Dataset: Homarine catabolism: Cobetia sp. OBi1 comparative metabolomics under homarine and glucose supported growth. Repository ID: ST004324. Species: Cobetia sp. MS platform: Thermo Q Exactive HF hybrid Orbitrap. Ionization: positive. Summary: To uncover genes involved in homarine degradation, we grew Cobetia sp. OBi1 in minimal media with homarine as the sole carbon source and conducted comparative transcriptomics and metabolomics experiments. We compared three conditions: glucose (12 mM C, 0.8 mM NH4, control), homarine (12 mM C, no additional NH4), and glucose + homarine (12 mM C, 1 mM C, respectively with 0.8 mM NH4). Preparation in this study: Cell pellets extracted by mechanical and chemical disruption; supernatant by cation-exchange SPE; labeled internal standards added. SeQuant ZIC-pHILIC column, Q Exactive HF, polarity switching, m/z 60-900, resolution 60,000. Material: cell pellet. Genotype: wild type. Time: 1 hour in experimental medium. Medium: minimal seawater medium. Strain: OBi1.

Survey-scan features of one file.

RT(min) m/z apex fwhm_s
6.82 220.170 9.5e3 16
6.82 180.982 8.8e3 5
6.84 194.022 1.6e4 26
6.84 158.097 8.7e3 13
6.86 90.111 9.5e3 30
6.86 211.108 8.8e3 11
6.86 310.926 7.6e3 9
6.87 339.141 5.0e4 13
6.87 102.055 3.8e4 41
6.87 130.967 2.1e4 77
6.87 165.139 1.2e4 81
6.87 183.149 1.0e4 29
6.87 119.084 9.0e3 29
6.89 172.977 1.8e4 48
6.89 403.058 1.0e4 24
6.91 197.041 1.8e4 25
6.91 330.264 1.0e4 68
6.92 87.027 7.7e3 10
6.94 400.039 1.3e4 17
6.94 315.158 9.3e3 19
6.94 354.940 8.8e3 15
6.94 473.265 7.6e3 11
6.96 76.076 4.2e4 23
6.96 123.081 1.3e4 9
6.96 164.057 1.0e4 24
6.96 244.118 9.8e3 22
6.96 231.055 8.6e3 11
6.97 107.072 6.5e4 26
6.97 104.053 6.1e4 27
6.97 155.073 5.1e4 27
6.97 111.081 1.2e4 81
6.97 98.091 1.1e4 31
6.97 151.058 9.1e3 6
6.97 536.166 8.7e3 6
6.99 68.050 9.3e3 31
6.99 170.129 8.9e3 26
7.00 227.095 1.4e4 13
7.00 90.046 1.3e4 23
7.00 228.036 9.5e3 17
7.04 84.056 2.5e4 33
